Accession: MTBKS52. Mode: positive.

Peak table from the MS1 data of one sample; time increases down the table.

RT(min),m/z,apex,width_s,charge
14.39,538.491,1.4e1,4,-
14.41,582.566,1.2e1,5,-
14.42,466.241,1.6e1,3,-
14.42,634.580,1.3e1,6,-
14.43,112.524,2.7e1,5,-
14.43,560.493,7.7e0,6,-
14.43,548.486,1.1e1,8,-
14.43,563.496,1.0e1,6,-
14.44,554.512,1.5e1,4,-
14.44,620.588,1.4e1,6,-
14.44,468.419,1.0e1,5,-
14.45,158.962,1.5e1,4,-
14.45,101.015,1.4e1,5,-
14.45,817.433,1.0e1,4,-
14.46,686.597,7.1e0,4,-
14.47,594.554,2.1e1,4,-
14.47,562.499,1.4e1,7,-
14.47,271.084,9.1e0,3,-
14.48,186.979,3.9e1,16,-
14.48,138.984,1.5e1,3,-
14.48,508.467,1.2e1,3,-
14.48,478.414,1.1e1,4,-
14.48,504.425,1.0e1,5,-
14.49,618.548,1.8e1,4,-
14.49,367.173,1.8e1,6,-
14.49,137.972,6.9e0,7,-
14.49,141.961,1.9e1,5,-
14.49,609.574,7.1e0,5,-
14.50,243.878,4.8e1,4,-
14.50,501.313,1.5e1,4,-
14.50,538.504,1.0e1,5,-
14.50,553.509,8.1e0,4,-
14.50,649.606,7.1e0,6,-
14.51,608.560,1.6e1,7,-
14.51,506.427,1.3e1,5,-
14.51,185.986,1.0e1,3,-
14.51,636.609,9.9e0,4,-
14.52,110.023,1.7e1,7,-
14.52,526.507,1.2e1,5,-
14.52,114.017,9.1e0,12,-
14.53,549.475,1.3e1,4,-
14.53,616.542,1.2e1,5,-
14.53,927.175,9.1e0,4,-
14.53,125.970,8.3e0,5,-
14.54,538.495,2.2e1,4,-
14.54,448.236,3.9e1,5,-
14.54,468.424,1.3e1,4,-
14.54,504.434,1.0e1,3,-
14.54,569.543,8.1e0,3,1
14.55,539.149,4.5e1,5,-
14.55,494.434,1.7e1,3,-
14.56,112.521,3.7e1,7,-
14.56,100.019,1.8e1,10,-
14.56,662.599,1.2e1,4,-
14.57,582.551,1.1e1,3,-
14.57,610.590,1.1e1,3,-
14.57,490.405,1.0e1,3,-
14.57,224.982,7.3e0,8,-
14.58,100.015,1.5e1,5,-
14.58,646.583,1.2e1,5,-
14.58,286.898,1.1e1,6,-
14.58,537.493,8.1e0,4,-
14.59,539.159,5.3e1,13,-
14.60,140.998,5.4e1,30,-
14.60,311.248,4.9e1,9,-
14.60,186.980,3.8e1,12,-
14.60,142.990,1.8e1,3,-
14.60,685.079,1.1e1,6,-
14.60,574.497,1.1e1,3,-
14.60,537.150,7.1e0,3,-
14.60,145.958,2.4e1,3,-
14.60,138.980,1.1e1,4,-
14.60,658.576,1.0e1,6,-
14.61,483.243,1.6e1,5,-
14.61,664.641,1.3e1,6,-
14.61,690.641,9.1e0,6,-
14.61,101.015,8.1e0,6,-
14.61,656.573,6.1e0,4,-
14.62,466.242,3.6e1,11,-
14.62,541.148,2.9e1,4,-
14.62,540.524,1.9e1,5,-
14.63,113.970,1.3e1,8,-
14.63,588.531,9.1e0,6,-
14.63,512.487,8.2e0,4,-
14.64,636.600,2.1e1,9,-
14.64,568.547,1.5e1,4,-
14.65,448.236,3.8e1,6,-
14.65,618.543,1.3e1,5,-
14.65,590.534,1.3e1,3,-
14.65,270.599,8.5e0,3,-
14.65,965.473,7.1e0,6,-
14.65,270.088,3.7e1,4,-
14.66,102.134,1.0e1,13,-
14.67,245.874,3.3e1,10,-
14.67,578.522,2.0e1,5,-
14.67,524.472,1.7e1,5,-
14.67,271.090,1.7e1,6,-
14.67,589.504,1.0e1,10,-
14.68,142.989,2.1e1,6,-
14.68,518.446,1.1e1,6,-
14.68,625.592,8.1e0,6,-
14.69,422.348,9.1e0,5,-
14.69,246.885,8.1e0,4,-
14.70,522.462,2.1e1,5,-
14.70,595.559,1.2e1,3,-
14.70,642.565,9.1e0,3,-
14.70,553.495,8.1e0,6,-
14.70,710.647,6.2e0,4,-
14.71,539.154,5.5e1,5,-
14.71,550.492,2.2e1,4,-
14.71,271.085,1.9e1,10,-
14.71,666.626,8.1e0,4,-
14.71,716.657,8.1e0,4,-
14.71,101.017,1.3e1,3,-
14.72,572.468,1.4e1,4,-
14.72,453.762,1.0e1,3,-
14.73,448.227,3.9e1,9,-
14.73,270.089,3.3e1,4,-
14.73,165.997,1.2e1,5,-
14.74,566.534,2.5e1,4,-
14.74,492.425,1.7e1,6,-
14.74,581.564,1.0e1,6,-
14.74,665.626,8.1e0,4,-
14.75,508.462,2.5e1,4,-
14.75,494.445,2.4e1,8,-
14.75,873.370,7.4e0,4,-
14.76,186.976,3.8e1,4,-
14.76,573.461,1.2e1,4,-
14.76,625.599,1.1e1,3,-
14.76,110.027,1.0e1,7,-
14.76,631.566,9.1e0,2,-
14.76,661.585,8.1e0,4,-
14.76,563.497,7.1e0,7,-
14.76,466.240,3.6e1,9,-
14.76,634.588,2.4e1,8,-
14.76,520.456,2.2e1,3,-
14.76,540.522,2.0e1,6,-
14.76,648.587,1.8e1,5,-
14.76,138.980,1.7e1,5,-
14.76,100.967,9.1e0,3,-
14.77,588.492,1.5e1,5,-
14.77,483.438,1.3e1,5,-
14.77,481.436,9.1e0,7,-
14.77,927.170,8.1e0,2,-
14.78,564.512,2.4e1,3,-
14.78,576.523,2.1e1,5,-
14.78,590.526,2.1e1,2,-
14.78,518.436,2.1e1,5,-
14.78,672.596,1.4e1,4,-
14.78,575.487,1.3e1,4,-
14.78,433.202,1.1e1,5,-
14.78,619.556,1.1e1,5,-
14.79,628.516,1.3e1,5,-
14.79,478.426,1.2e1,3,-
14.80,522.478,2.9e1,4,-
14.80,578.143,1.1e1,2,-
14.80,391.258,1.0e1,5,-
14.81,614.531,1.4e1,4,-
14.81,559.483,7.1e0,5,-
14.82,270.084,2.8e1,4,-
14.82,480.421,1.3e1,4,-
14.82,117.964,9.1e0,4,-
14.82,337.261,6.1e0,4,-
14.82,467.245,2.8e1,6,-
14.82,548.485,2.7e1,4,-
14.82,563.491,1.4e1,5,-
14.82,100.963,1.3e1,3,-
14.82,658.592,1.0e1,5,-
14.83,182.965,4.1e1,8,-
14.83,618.553,2.6e1,3,-
14.83,482.441,2.1e1,4,-
14.83,593.550,1.5e1,8,-
14.83,114.020,1.2e1,4,-
14.83,716.641,1.1e1,3,-
14.83,767.400,9.1e0,4,-
14.83,557.461,7.1e0,7,-
14.84,494.436,2.7e1,10,-
14.85,580.540,2.6e1,9,-
14.85,532.449,2.5e1,5,-
14.85,620.572,2.5e1,6,-
14.85,578.515,2.4e1,6,-
14.85,449.243,1.6e1,5,-
14.85,619.566,1.6e1,6,-
14.85,466.411,1.5e1,3,-
14.85,527.208,1.4e1,3,-
14.85,413.251,1.0e1,4,-
14.85,450.239,9.1e0,7,-
14.86,534.473,2.9e1,8,-
14.86,574.495,1.7e1,4,-
14.86,540.503,1.6e1,4,-
14.86,839.401,9.1e0,5,-
14.86,113.522,9.1e0,6,-
14.86,718.683,7.1e0,4,-
14.87,541.162,5.4e1,10,-
14.87,284.905,4.7e1,5,-
14.87,634.577,3.2e1,10,-
14.87,520.450,2.5e1,6,-
14.87,568.540,2.3e1,11,-
14.87,542.173,1.8e1,5,-
14.87,508.243,1.8e1,6,-
